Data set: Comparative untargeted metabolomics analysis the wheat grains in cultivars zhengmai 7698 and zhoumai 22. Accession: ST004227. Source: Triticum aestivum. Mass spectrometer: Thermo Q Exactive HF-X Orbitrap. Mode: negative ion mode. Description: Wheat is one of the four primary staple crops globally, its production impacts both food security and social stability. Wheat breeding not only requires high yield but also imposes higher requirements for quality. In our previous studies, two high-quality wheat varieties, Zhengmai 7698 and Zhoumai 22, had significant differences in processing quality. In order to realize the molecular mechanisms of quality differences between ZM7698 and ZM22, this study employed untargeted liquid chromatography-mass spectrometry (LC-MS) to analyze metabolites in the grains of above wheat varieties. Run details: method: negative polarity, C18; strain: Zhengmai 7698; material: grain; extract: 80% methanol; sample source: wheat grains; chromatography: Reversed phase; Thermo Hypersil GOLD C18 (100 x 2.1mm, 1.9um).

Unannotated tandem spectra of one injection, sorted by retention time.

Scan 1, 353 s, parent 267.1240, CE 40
178.992 100
226.993 90
247.002 83
206.990 80
59.013 66
223.134 65
140.995 44
216.989 41
199.001 36
238.994 30
218.990 28
190.993 23
116.995 22
209.079 21
267.127 20
128.995 18
207.008 17
227.014 15
168.992 14
182.990 13
198.983 12
132.990 12
136.985 12
68.995 11
154.992 11
219.009 11
159.007 10
202.996 10
151.001 10
197.005 9
120.991 9
187.003 9
156.992 8
176.998 8
152.998 8
161.003 7

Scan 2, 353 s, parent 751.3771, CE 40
215.555 100
215.580 21
301.008 18
62.395 15
376.346 14
127.757 13
174.465 12
80.591 11
76.725 11
98.221 11
54.557 11
129.050 10
91.841 9

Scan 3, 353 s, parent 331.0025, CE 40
331.003 100
178.994 65
290.994 53
226.993 48
206.990 42
214.996 37
246.998 36
202.995 34
250.993 34
214.957 31
310.997 29
263.094 26
216.989 25
271.005 25
242.991 24
187.003 23
223.002 23
140.996 22
244.988 22
199.001 21
194.989 21
262.998 21
128.997 20
300.998 17
230.990 17
207.009 17
193.052 15
166.995 15
92.996 14
179.012 14
159.007 14
156.991 13
263.132 13
240.993 13
116.996 13
132.991 12

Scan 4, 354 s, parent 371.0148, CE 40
371.014 100
215.067 52
178.992 40
246.999 38
226.992 37
206.987 33
216.989 30
152.996 29
351.000 26
330.990 24
128.996 24
140.995 23
214.993 21
92.996 20
116.996 20
290.993 19
302.994 19
267.013 18
262.997 17
199.001 16
176.998 16
353.239 16
71.050 15
170.990 15
242.990 15
266.989 14
190.995 14
310.998 14
219.008 13
161.004 12
146.988 11
197.004 10
155.014 10
228.992 10
307.021 10
143.013 10

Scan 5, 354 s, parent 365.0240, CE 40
221.003 100
200.997 82
241.012 65
173.002 57
304.992 47
261.019 46
256.988 41
324.997 36
284.983 36
276.994 32
344.996 32
115.075 30
180.990 30
228.989 29
152.995 29
301.002 27
281.025 27
190.994 26
218.990 26
193.010 25
216.992 25
240.991 25
278.991 24
237.000 24
128.996 20
238.996 20
116.996 19
194.990 18
178.994 18
209.005 17
188.997 16
213.016 15
108.990 14
197.004 14
166.994 13
264.991 12

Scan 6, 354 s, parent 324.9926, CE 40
304.992 100
170.987 92
128.996 92
190.993 85
264.995 83
256.988 80
284.984 67
228.989 67
146.987 58
217.782 56
140.995 53
216.989 53
220.986 51
285.009 50
192.991 48
154.991 45
188.999 44
240.993 41
244.988 40
180.991 39
92.995 38
295.065 37
142.993 37
200.999 37
104.996 37
218.989 36
237.000 34
178.994 33
276.994 33
211.001 32
261.001 31
221.006 30
161.004 30
152.997 29
310.090 29
120.991 29

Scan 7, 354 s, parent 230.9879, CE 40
190.992 100
230.989 90
211.001 75
182.987 35
116.995 34
210.983 27
140.995 26
130.992 11
68.995 9
171.008 8
202.993 7
144.989 7
154.993 7
183.007 6
92.995 5
163.001 5
161.003 5
166.994 5
170.989 5
181.010 5
94.993 4
142.992 4

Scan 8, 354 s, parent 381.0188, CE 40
217.097 100
188.997 76
228.989 71
300.995 70
256.987 67
340.995 61
361.004 61
216.993 56
193.008 54
173.004 51
276.994 45
140.997 43
209.006 42
297.001 41
178.994 40
252.994 39
190.995 38
226.996 38
292.990 38
214.996 37
264.994 36
280.989 35
237.000 34
320.994 33
244.987 33
161.004 32
206.990 32
257.010 32
213.018 30
176.998 30
168.993 29
212.998 28
204.992 27
197.004 26
313.074 26
94.994 25

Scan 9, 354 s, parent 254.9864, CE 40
214.993 100
194.990 66
235.002 58
166.994 44
92.995 37
206.990 30
178.992 25
128.995 25
187.002 21
140.995 20
195.008 19
215.014 18
116.995 16
170.989 12
190.994 12
235.023 12
151.017 12
226.993 12
207.008 11
164.996 11
167.013 11
68.995 11
234.983 10
187.097 10
204.991 9
142.994 8
185.005 7
187.020 7
211.137 7
139.001 6
169.089 6
159.007 6
156.992 6
199.001 6
175.002 5
205.011 5

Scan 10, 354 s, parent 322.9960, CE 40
178.992 100
198.999 90
219.005 81
262.994 41
239.013 38
216.989 36
283.009 28
214.993 26
242.991 25
303.014 21
282.984 18
235.001 18
302.998 17
254.990 15
190.994 14
194.989 12
140.995 11
192.990 11
206.989 10
92.995 10
166.994 9
128.996 9
195.008 9
176.998 9
116.996 8
223.003 7
207.008 7
154.994 7
226.996 7
156.992 6
255.163 6
197.005 6
222.983 6
175.001 6
218.983 6
274.995 6

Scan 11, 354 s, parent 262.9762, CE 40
242.990 100
218.986 93
223.002 73
194.987 64
202.993 64
222.983 39
243.016 34
166.992 33
128.995 32
214.995 28
219.100 28
156.990 21
178.994 20
116.995 13
195.007 11
173.002 10
179.014 9
219.142 9
176.996 8
203.012 8
215.014 8
132.990 8
159.006 8
199.001 8
175.001 8
187.000 7
151.111 7
92.995 7
152.997 7
154.994 7
183.008 7
164.997 6
182.990 6
235.001 5
197.005 5
68.995 5

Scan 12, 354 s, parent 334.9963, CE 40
334.993 100
231.008 46
314.995 46
294.986 45
190.994 45
266.991 45
211.001 42
228.989 36
274.993 35
116.995 35
182.988 27
178.993 24
226.992 24
140.995 22
254.991 20
295.015 19
171.007 19
154.993 18
247.002 18
204.991 18
202.995 18
92.995 17
132.991 16
128.997 16
170.989 15
187.000 14
300.970 14
166.994 14
218.989 14
191.014 14
111.006 14
271.004 13
207.008 12
180.992 12
251.016 12
199.001 12

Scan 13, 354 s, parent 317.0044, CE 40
112.984 100
256.988 13
180.975 12
276.995 11
228.989 10
213.781 9
297.001 8
190.992 5
116.995 4

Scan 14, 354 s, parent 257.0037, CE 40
216.989 100
236.996 59
188.997 26
228.989 22
140.995 21
215.023 17
209.006 14
190.992 14
192.991 12
197.005 12
170.989 10
161.003 10
168.992 9
152.996 9
92.995 9
173.002 8
176.998 8
142.991 7
166.993 7
178.995 5
196.987 5
180.992 5
193.012 5
128.996 4
189.115 4

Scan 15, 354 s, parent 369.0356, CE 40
216.989 100
244.988 97
264.990 88
178.992 60
205.009 58
225.016 35
185.002 35
284.997 34
216.792 31
348.997 27
369.037 26
328.993 24
245.025 21
240.993 20
305.004 20
194.990 18
349.033 18
252.993 17
116.996 16
199.001 16
308.993 15
288.994 14
164.998 13
164.929 13
280.990 13
192.992 13
92.995 12
236.999 12
197.005 12
166.995 12
214.996 12
154.994 12
108.991 11
212.999 10
146.988 10
220.985 10

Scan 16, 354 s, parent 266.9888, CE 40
266.991 100
178.992 43
226.994 38
247.002 36
206.990 32
216.989 23
59.013 21
223.134 19
199.001 16
140.995 16
218.990 12
238.994 11
116.995 10
128.995 9
207.009 7
190.993 7
182.989 6
168.992 5
136.985 5
120.990 4
176.998 4
219.009 4
187.003 4
154.994 4
68.995 4
216.800 4
209.083 3
161.003 3
156.992 3
118.994 3
104.996 3
198.983 3
159.007 3
151.002 3
132.992 3
92.995 3

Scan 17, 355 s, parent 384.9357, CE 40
112.985 100
180.974 17
248.961 13
240.992 12
365.000 9
324.991 7
200.997 7
221.003 6
344.993 6
173.004 6
281.004 6
216.993 5
236.999 5
128.997 5
276.995 5
92.996 4
232.987 4
241.015 4
193.010 4
116.996 4

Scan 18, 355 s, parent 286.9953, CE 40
266.991 100
286.995 49
226.993 45
247.002 42
178.992 41
216.989 38
154.992 31
206.990 29
218.989 29
182.989 24
116.995 21
202.995 19
140.995 18
238.992 16
190.992 16
199.001 14
223.000 12
170.989 12
108.990 11
207.008 10
227.014 10
219.064 10
220.984 10
219.008 9
192.989 9
267.019 9
152.997 8
92.996 7
180.992 7
163.019 6
128.997 6
179.013 6
197.005 6
143.012 6
176.998 5
104.996 5

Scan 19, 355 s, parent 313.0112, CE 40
252.994 100
178.992 79
273.003 75
216.989 67
292.991 67
244.987 58
188.997 50
293.013 50
206.987 47
209.003 43
140.995 37
229.010 36
264.994 32
224.997 32
161.004 29
168.990 29
176.997 27
233.006 27
212.999 22
197.005 21
116.996 21
228.991 20
204.993 20
300.987 20
226.996 19
68.995 17
181.010 17
185.004 16
194.990 15
108.990 15
128.996 14
92.995 14
156.991 14
166.994 14
205.011 13
247.002 13

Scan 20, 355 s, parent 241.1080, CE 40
154.992 100
220.986 79
221.006 75
241.111 60
132.990 52
200.997 49
197.118 43
180.991 40
173.118 38
152.996 34
192.991 34
173.003 26
116.995 17
111.005 16
104.995 16
92.995 12
137.001 9
223.028 9
164.997 9
190.992 8
193.010 8
68.995 8
157.009 7
110.975 7
181.011 7
144.991 6
182.988 6
212.999 6
175.000 6
104.954 6
125.002 6
170.989 6
128.996 6
171.008 6
140.996 5
172.986 5

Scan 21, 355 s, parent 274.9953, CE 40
254.991 100
206.990 43
214.993 42
235.005 35
178.992 31
140.995 31
226.993 29
92.995 28
120.990 27
142.992 21
234.984 20
68.995 19
255.019 19
190.995 16
112.985 13
161.003 13
170.989 12
187.002 12
215.015 12
211.000 11
166.995 11
194.990 11
162.998 10
128.995 10
207.009 10
176.999 9
195.008 9
199.002 8
116.996 8
171.008 8
188.999 7
159.007 7
161.098 7
130.994 6
204.993 6
247.003 6

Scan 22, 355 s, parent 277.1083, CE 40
192.989 100
277.108 70
262.085 49
209.079 48
256.987 42
216.990 38
133.028 36
236.997 30
228.989 30
212.995 29
188.997 16
140.995 14
209.003 14
257.014 14
190.992 12
177.020 11
92.995 10
175.039 9
161.003 7
160.016 7
206.988 6
217.010 6
162.998 6
168.992 6
173.003 5
248.997 5
178.994 5
197.004 5
141.092 4

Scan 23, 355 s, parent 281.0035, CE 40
240.989 100
281.007 78
261.000 57
232.986 22
166.992 19
221.005 18
194.987 18
116.995 16
200.997 14
212.996 14
197.003 14
204.989 14
128.995 13
216.991 12
176.998 12
164.996 12
192.992 10
170.987 9
173.003 9
233.009 9
214.993 9
185.002 8
252.992 8
152.995 8
190.993 8
144.990 8
180.991 6
92.995 6
193.010 6
149.003 6
154.994 5
132.991 5
211.001 5
213.017 4
217.011 4
220.986 4

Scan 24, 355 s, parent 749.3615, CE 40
214.984 100
300.987 36
215.010 33
330.355 11
86.086 10
177.971 10
57.034 9

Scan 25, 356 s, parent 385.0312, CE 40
112.985 100
385.035 16
248.960 15
240.993 15
180.975 14
324.998 7
365.000 7
214.803 7
221.004 7
173.002 7
344.999 6
276.996 6
216.993 6
232.987 6
200.999 6
152.998 6
236.999 5
304.992 5
260.999 5
281.005 5
116.996 5
92.996 5
301.010 4
166.995 4
214.843 4
128.997 4
190.995 4

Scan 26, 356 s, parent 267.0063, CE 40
226.994 100
247.001 94
178.992 91
206.990 75
216.989 62
140.995 39
218.986 36
199.002 35
223.134 26
59.013 23
128.995 23
116.995 23
190.992 21
238.993 21
207.009 20
154.992 13
198.983 13
168.991 13
94.994 11
197.003 11
176.996 11
179.013 11
68.995 11
187.001 10
120.990 10
219.008 9
159.007 9
202.996 9
182.989 9
170.989 9
156.992 8
151.002 8
136.987 8
161.004 8
92.996 8
152.998 7

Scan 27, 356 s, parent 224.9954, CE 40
204.989 100
208.976 14
205.008 14
176.996 13
154.992 12
185.004 10
156.992 10
164.996 10
128.995 7
184.987 6
68.995 5
197.005 5
130.992 5

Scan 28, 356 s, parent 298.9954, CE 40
79.956 100
98.955 50
82.960 5

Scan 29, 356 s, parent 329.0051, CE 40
329.001 100
240.989 89
288.996 69
268.989 66
309.001 50
248.997 26
217.051 25
202.993 21
200.999 19
228.995 17
176.997 16
261.000 16
185.004 14
158.039 14
178.995 14
221.006 14
197.005 13
204.994 13
152.997 13
314.047 12
299.024 12
216.992 12
161.004 12
212.999 11
225.000 11
173.004 11
252.993 11
192.992 11
156.992 11
181.011 11
301.005 10
164.998 10
242.991 10
202.029 10
92.996 10
244.987 9

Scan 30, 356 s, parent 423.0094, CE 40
376.279 100
278.985 86
298.992 59
319.004 45
377.294 42
301.003 37
211.001 30
382.997 29
202.995 25
402.995 25
190.993 23
112.985 23
342.988 21
240.991 21
250.994 20
362.992 19
68.995 19
314.991 19
295.000 19
230.988 18
231.010 18
266.992 18
228.992 17
116.996 15
92.995 15
204.991 15
355.090 15
239.016 15
183.008 14
274.995 14
355.022 14
214.995 13
223.001 13
307.695 13
254.991 13
154.994 13

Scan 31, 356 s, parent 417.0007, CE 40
214.893 100
300.995 43
178.992 40
397.000 34
252.993 31
233.006 30
376.996 26
205.011 25
272.997 25
316.991 24
244.987 24
249.000 24
128.997 23
356.993 23
228.992 20
216.991 19
59.013 18
116.996 18
185.003 18
214.995 18
92.995 17
194.990 17
204.992 16
154.994 16
202.995 16
269.009 16
140.996 16
112.985 15
212.998 15
371.249 15
176.998 15
223.001 15
373.263 14
180.992 14
224.998 14
206.989 13

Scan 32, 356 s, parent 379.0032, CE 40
174.955 100
146.960 47
242.944 26
129.091 25
359.002 16
290.991 16
338.996 15
318.988 12
299.000 12
178.992 11
211.002 9
250.998 9
278.994 8
275.000 8
202.995 8
206.990 8
140.997 7
226.996 7
215.015 7
190.995 7
247.004 6
195.008 6
252.993 6
214.994 6
228.993 6
249.065 6
231.009 6
223.002 6
301.010 5
235.022 5
240.991 5
113.024 5
176.997 5
197.004 5
92.996 5
254.990 5

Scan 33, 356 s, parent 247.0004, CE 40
247.000 100
178.992 53
226.993 49
206.987 39
198.999 26
176.997 25
140.995 19
112.984 13
92.995 11
68.994 9
113.001 8
207.008 8
216.274 6
128.995 6
187.001 5
159.005 4
116.995 3
130.992 3
154.992 3
132.990 3
156.990 3
139.000 3
161.003 2
145.030 2
218.990 2
166.995 2
111.005 2
190.995 2

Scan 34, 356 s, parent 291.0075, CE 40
186.998 100
207.005 72
250.994 70
166.992 63
204.989 60
202.992 55
271.008 45
230.990 40
223.002 35
270.983 31
116.994 31
216.854 19
92.994 18
154.994 15
242.990 15
231.012 14
183.008 13
178.992 12
227.014 12
164.996 11
194.989 10
203.013 10
190.995 8
223.022 8
140.997 8
240.992 8
182.989 7
108.991 7
214.995 7
211.002 7
175.002 7
247.136 7
163.001 7
220.986 6
251.023 6
185.003 5

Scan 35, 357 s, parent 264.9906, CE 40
264.994 100
216.989 74
244.987 63
178.992 46
224.996 19
204.993 15
176.996 14
197.003 13
128.995 11
96.959 11
245.013 11
156.990 9
194.990 8
205.011 7
161.001 6
116.996 6
166.992 5
225.016 4
181.008 4
185.004 4
184.987 4
205.087 4
236.999 3
214.996 3

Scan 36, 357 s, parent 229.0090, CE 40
229.012 100
92.995 93
208.986 82
209.005 58
188.997 54
142.992 47
161.001 36
140.995 29
180.991 28
181.010 23
178.992 22
168.992 12
216.080 11
118.992 7
152.996 5
116.995 5
159.007 5
130.993 4
68.995 4
200.999 4
132.991 4

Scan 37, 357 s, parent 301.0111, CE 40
240.989 100
81.952 71
232.983 67
261.001 60
281.008 44
197.003 37
100.951 37
252.988 36
280.992 36
166.992 32
194.987 30
116.995 29
204.991 27
215.897 26
216.992 25
170.987 25
128.995 23
212.997 22
176.997 21
192.990 19
132.990 18
282.995 18
164.996 17
214.993 17
185.001 15
233.005 15
221.005 14
217.012 13
182.987 13
272.997 13
200.998 12
156.990 11
152.996 11
164.928 10
149.003 9
147.007 9

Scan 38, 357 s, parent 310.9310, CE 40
174.955 100
146.960 53
250.994 28
214.150 24
202.993 22
271.004 20
290.992 19
223.001 17
230.991 14
178.992 13
291.018 12
194.989 10
204.989 10
242.944 8
242.991 8
118.965 8
262.998 8
300.993 7
176.999 7
214.996 6
166.994 6
92.996 6
216.992 5
244.987 5
240.992 5
128.996 5
226.996 5
183.008 5
206.989 5
231.010 5
68.995 4
164.997 4
116.996 4
144.992 4
211.003 4

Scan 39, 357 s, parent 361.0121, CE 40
252.988 100
340.995 92
320.996 89
300.996 71
280.988 70
272.998 51
215.117 43
188.998 41
216.993 41
140.997 35
178.995 34
254.990 30
261.001 29
173.004 29
228.992 29
157.012 28
193.010 28
244.986 26
116.996 26
89.024 26
212.999 26
240.994 26
197.004 25
233.005 25
209.005 23
185.004 23
206.990 23
256.986 23
264.990 22
214.996 21
92.995 21
192.991 21
175.041 21
112.985 19
236.999 19
190.994 19

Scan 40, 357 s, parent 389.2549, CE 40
389.255 100
217.144 4
216.989 4
73.028 3
371.245 3
329.235 3
349.002 3
244.988 3
369.002 3
300.990 3
171.104 3
59.013 3
245.179 2
57.034 2
215.132 2
264.995 2
87.045 2
252.994 2
285.002 2
243.163 2
194.990 2
128.997 2
285.213 2
328.999 2
161.004 2
170.989 2
185.120 2
140.997 2
178.994 2
301.206 2
101.060 2
137.098 2
240.993 2
321.163 2
173.004 2
190.995 2
